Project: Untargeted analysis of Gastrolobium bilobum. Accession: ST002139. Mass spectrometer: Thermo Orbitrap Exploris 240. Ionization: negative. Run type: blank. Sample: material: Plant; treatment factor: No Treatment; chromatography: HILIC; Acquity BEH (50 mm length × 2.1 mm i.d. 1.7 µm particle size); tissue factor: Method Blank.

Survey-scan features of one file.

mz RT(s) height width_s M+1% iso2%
168.8755 185 3.3e4 1 - -
116.9286 186 4.4e4 3 - -
228.9791 186 7.8e4 2 - -
163.9857 186 3.1e4 2 - -
158.9785 186 5.2e4 2 - -
178.9043 186 3.5e4 1 - -
228.9824 186 6.9e4 2 - -
202.0730 186 5.2e4 2 - -
100.9048 186 3.6e4 2 - -
184.9844 186 3.2e4 1 - -
190.8883 186 3.8e4 7 - -
68.9960 187 1.4e5 3 - -
240.8708 187 4.0e4 2 - -
472.8335 187 1.5e5 10 - -
168.8363 187 3.9e4 4 - -
135.0423 187 3.8e4 1 - -
162.8935 187 3.5e4 2 - -
113.9889 187 1.5e5 14 - -
164.8361 187 1.2e5 14 - -
191.0198 187 4.0e4 1 - -
112.9993 187 3.9e4 5 - -
227.0549 187 7.4e4 7 - -
144.9919 187 3.6e4 1 - -
232.9319 187 5.1e4 8 - -
161.0455 187 4.0e4 2 - -
335.8909 188 3.7e4 2 - -
228.9608 188 3.3e4 1 - -
246.9878 188 2.7e4 1 - -
310.9310 188 1.1e5 12 - -
265.8508 188 2.7e4 1 - -
271.1663 188 2.6e4 1 - -
248.8871 188 8.6e4 2 - -
168.9894 188 5.6e4 12 - -
227.0546 188 6.5e4 1 - -
307.8560 188 3.6e4 1 - -
417.8546 188 3.6e4 1 - -
163.9288 188 2.6e4 1 - -
114.9898 188 3.9e4 3 - -
129.9758 189 1.6e5 5 - -
202.0730 189 6.2e4 3 - -
